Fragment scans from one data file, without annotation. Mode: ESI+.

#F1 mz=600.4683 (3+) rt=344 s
strong (>30%): 404.847 415.252
medium (5-30%): 133.086 177.112 205.507 371.231 386.839 387.971 453.494 483.755 486.297 528.891 568.234 600.471 627.384 1469.512
weak (<5%): 153.307 182.427 192.051 271.450 387.138

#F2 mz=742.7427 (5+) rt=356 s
strong (>30%): 528.775 546.788
medium (5-30%): 309.266 323.520 388.491 458.046 460.464 510.769 2014.769

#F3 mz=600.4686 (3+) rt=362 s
strong (>30%): 404.847 415.252
medium (5-30%): 133.086 177.112 284.887 364.320 386.836 502.817 600.468 880.595 1199.206 1212.024
weak (<5%): 125.233 164.929 205.606 212.778 221.141

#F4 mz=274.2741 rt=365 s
strong (>30%): 274.274
weak (<5%): 87.915

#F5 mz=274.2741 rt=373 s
strong (>30%): 274.274
weak (<5%): 131.095 239.817 256.264

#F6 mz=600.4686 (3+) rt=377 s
strong (>30%): 404.847
medium (5-30%): 133.086 177.113 284.891 386.838 415.253 753.184 934.449 1390.217 1758.973
weak (<5%): 144.588 150.768 161.338 177.004 233.567 495.130 827.199

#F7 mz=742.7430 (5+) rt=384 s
strong (>30%): 528.778 546.787
medium (5-30%): 510.769 598.067 626.755 644.766 653.651 787.028 1523.883 1556.557
weak (<5%): 276.278 277.484 280.681 329.227

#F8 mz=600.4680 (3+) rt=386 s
strong (>30%): 386.837 404.847 415.253
medium (5-30%): 133.086 177.112 310.773 325.708 407.922 497.731 509.141 540.703 600.474 682.061 713.979 839.392
weak (<5%): 140.261 162.025 205.950 206.791 214.409

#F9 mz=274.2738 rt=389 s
strong (>30%): 274.274
medium (5-30%): 91.374
weak (<5%): 82.114 88.076 251.651

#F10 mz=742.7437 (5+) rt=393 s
strong (>30%): 528.779 546.789
medium (5-30%): 458.543 509.832 510.120 536.946 538.883 626.760 644.767 825.461 874.808 950.690 992.923 1651.313 1737.874 3094.865
weak (<5%): 280.177 295.240 298.537

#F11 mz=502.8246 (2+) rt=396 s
strong (>30%): 284.889 386.837 404.847
medium (5-30%): 88.112 91.367 164.930 266.879 306.870 368.828
weak (<5%): 72.667 72.972 75.993 106.658 173.600 224.738 283.129 519.223 754.437 787.907

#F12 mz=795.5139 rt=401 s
strong (>30%): 120.966 184.074 339.289 457.231 459.248
medium (5-30%): 65.030 73.893 86.061 110.867 164.950 199.853 254.315 278.795 282.936 422.460 466.964 662.677

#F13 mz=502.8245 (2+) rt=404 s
strong (>30%): 284.889 386.837 404.848
medium (5-30%): 88.112 164.930 266.879 306.871 368.827
weak (<5%): 85.215 101.586 122.799 148.664 292.791 415.484 538.632 628.535 720.487 928.191

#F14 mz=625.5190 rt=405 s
strong (>30%): 625.517
medium (5-30%): 67.054 70.028 81.070 95.086 117.135 228.108 236.820 273.893 339.288 457.128 563.545

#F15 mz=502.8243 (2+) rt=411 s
strong (>30%): 284.888 386.837 404.848
medium (5-30%): 88.112 91.367 164.930 266.878 306.872 368.829
weak (<5%): 86.549 98.398 105.760 132.120 137.529 210.079 331.578 374.963 431.514 794.160

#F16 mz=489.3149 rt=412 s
strong (>30%): 489.315
weak (<5%): 89.118 197.947 202.992 331.941 389.408 479.037

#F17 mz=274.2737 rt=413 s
strong (>30%): 274.274
weak (<5%): 106.086

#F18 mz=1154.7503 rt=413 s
strong (>30%): 105.031 113.074 216.880 221.119 306.821 318.328 391.390 437.449 527.308 579.224 745.288 839.392

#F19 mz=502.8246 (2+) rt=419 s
strong (>30%): 88.112 164.930 284.889 386.837 404.848
medium (5-30%): 91.375 266.879 306.871 368.827
weak (<5%): 84.931 102.316 103.788 135.393 167.374 192.427 212.559

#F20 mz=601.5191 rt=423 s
strong (>30%): 404.847 601.519
medium (5-30%): 81.070 95.086 133.086 386.836 399.958 437.061 577.282

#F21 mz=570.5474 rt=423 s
strong (>30%): 570.548
medium (5-30%): 59.967 81.070 89.060 90.859 95.086 245.984 272.298 432.983
weak (<5%): 57.003

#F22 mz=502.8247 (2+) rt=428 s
strong (>30%): 284.889 386.837 404.848
medium (5-30%): 88.112 164.930 266.878 306.871 368.825
weak (<5%): 73.383 76.984 85.973 97.065 104.821 148.918 151.376 171.240 195.698 262.908 470.629 532.527 739.880 956.870

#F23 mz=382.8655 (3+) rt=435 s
strong (>30%): 164.930 266.878 284.889
medium (5-30%): 142.948 262.907 346.844
weak (<5%): 91.367 244.896 364.853 382.865 847.331 912.424

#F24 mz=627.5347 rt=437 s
strong (>30%): 627.534
medium (5-30%): 59.953 65.034 67.054 81.070 83.085 84.013 95.086 121.101 141.877 161.150 196.130 433.880 538.126

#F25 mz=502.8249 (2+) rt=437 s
strong (>30%): 88.112 284.889 386.837 404.848
medium (5-30%): 91.367 164.930 266.879 306.871 368.826
weak (<5%): 93.518 110.769 129.469 239.205 270.560 876.255 905.678

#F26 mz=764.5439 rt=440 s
strong (>30%): 195.003
medium (5-30%): 184.074 570.549 592.529 764.533
weak (<5%): 85.008 95.086 102.128 103.982 123.068 152.927 232.239 337.273 448.267 623.504

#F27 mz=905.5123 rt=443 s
strong (>30%): 286.990 905.510
medium (5-30%): 191.811 487.113
weak (<5%): 177.786

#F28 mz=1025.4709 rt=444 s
strong (>30%): 286.991 905.513
medium (5-30%): 153.041 227.268 257.822 385.131 421.394 938.377

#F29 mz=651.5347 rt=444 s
strong (>30%): 651.534
medium (5-30%): 57.070 67.055 71.086 81.070 91.054 95.085 97.102 131.085

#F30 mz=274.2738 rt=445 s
strong (>30%): 274.274
weak (<5%): 59.902 91.375 106.086

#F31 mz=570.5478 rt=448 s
strong (>30%): 570.548
medium (5-30%): 57.070 71.086 121.102 130.934 195.002 225.222 285.953

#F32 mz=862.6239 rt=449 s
strong (>30%): 264.268 520.505
medium (5-30%): 173.155 228.744 282.279 283.018 345.822 495.025 502.499 602.518 681.349

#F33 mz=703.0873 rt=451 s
strong (>30%): 184.073
weak (<5%): 86.096

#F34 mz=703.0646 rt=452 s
strong (>30%): 184.073
weak (<5%): 86.096

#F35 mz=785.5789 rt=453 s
strong (>30%): 184.074 185.078
medium (5-30%): 186.078 465.850 774.961
weak (<5%): 65.884 176.066 201.054 322.907 434.173 589.828

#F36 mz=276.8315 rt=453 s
strong (>30%): 139.900 165.054 271.769

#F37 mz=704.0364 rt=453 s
strong (>30%): 184.073
weak (<5%): 86.096 185.077

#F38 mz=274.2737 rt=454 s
strong (>30%): 274.274
weak (<5%): 61.000 110.086 112.053 126.105 202.120 256.264

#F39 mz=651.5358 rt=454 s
strong (>30%): 651.530
medium (5-30%): 57.070 59.061 67.055 79.054 85.101 91.054 93.070 105.070 109.102 304.980 486.087 587.767

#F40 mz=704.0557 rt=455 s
strong (>30%): 184.073
weak (<5%): 86.096 185.077

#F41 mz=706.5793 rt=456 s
strong (>30%): 184.073
weak (<5%): 86.096

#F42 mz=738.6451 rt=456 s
strong (>30%): 184.073
weak (<5%): 86.096

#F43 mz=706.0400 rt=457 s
strong (>30%): 184.073
weak (<5%): 86.096

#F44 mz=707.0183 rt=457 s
strong (>30%): 184.073
weak (<5%): 86.096 185.077

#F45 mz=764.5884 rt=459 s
strong (>30%): 184.073
weak (<5%): 308.860 466.311 525.680 540.648 543.401 543.505 623.500 706.534

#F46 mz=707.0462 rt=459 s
strong (>30%): 184.073
weak (<5%): 86.096 185.077

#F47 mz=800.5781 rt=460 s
strong (>30%): 184.073
weak (<5%): 108.007 175.134 197.820 234.889 364.898 445.207 542.610 615.532 632.212

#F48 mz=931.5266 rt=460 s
strong (>30%): 286.990 931.526
medium (5-30%): 174.944 180.796 351.827 358.954 540.764 626.327 654.551

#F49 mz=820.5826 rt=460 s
strong (>30%): 184.073
weak (<5%): 381.021 442.287 686.754

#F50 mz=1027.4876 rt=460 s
strong (>30%): 286.990 907.528
medium (5-30%): 87.917 147.860 172.144 276.835 291.245 1027.478

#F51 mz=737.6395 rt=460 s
strong (>30%): 184.073
weak (<5%): 86.097

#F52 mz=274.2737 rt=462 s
strong (>30%): 274.274
weak (<5%): 124.117 205.932

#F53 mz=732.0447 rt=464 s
strong (>30%): 184.073
weak (<5%): 86.096

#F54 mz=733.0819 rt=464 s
strong (>30%): 184.073
weak (<5%): 86.096 185.077

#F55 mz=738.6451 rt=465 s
strong (>30%): 184.073
weak (<5%): 86.096

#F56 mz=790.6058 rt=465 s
strong (>30%): 184.073
medium (5-30%): 732.552
weak (<5%): 86.097 292.897 294.973 365.866 597.636 605.538

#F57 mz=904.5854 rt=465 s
strong (>30%): 341.307 627.533
medium (5-30%): 73.701 91.259 125.640 185.943

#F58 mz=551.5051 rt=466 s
strong (>30%): 551.505
medium (5-30%): 57.070 61.995 540.131

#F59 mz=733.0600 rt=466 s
strong (>30%): 184.073
weak (<5%): 86.096 185.077

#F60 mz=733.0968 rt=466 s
strong (>30%): 184.073
weak (<5%): 86.096 185.077

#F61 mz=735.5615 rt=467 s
strong (>30%): 184.073 185.077
medium (5-30%): 186.078
weak (<5%): 86.097 125.000 187.081 735.564

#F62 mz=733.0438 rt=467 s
strong (>30%): 184.073
weak (<5%): 86.096 185.077

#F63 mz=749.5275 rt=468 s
strong (>30%): 577.520
medium (5-30%): 95.085 184.074
weak (<5%): 69.070 81.070 107.917 109.101 158.178 239.236 257.931 264.202 265.252 313.084 313.272 339.288 578.518

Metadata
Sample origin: Homo sapiens
Mass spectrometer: Thermo Q Exactive Orbitrap
Preparation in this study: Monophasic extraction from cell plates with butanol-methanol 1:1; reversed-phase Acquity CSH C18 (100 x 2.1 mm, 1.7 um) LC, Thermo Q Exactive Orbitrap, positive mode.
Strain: 22Rv1
Genotype: THEM6 knockout 2 (CRISPR)
Extract: butanol-methanol 1:1
Material: prostate cancer cells
Sample: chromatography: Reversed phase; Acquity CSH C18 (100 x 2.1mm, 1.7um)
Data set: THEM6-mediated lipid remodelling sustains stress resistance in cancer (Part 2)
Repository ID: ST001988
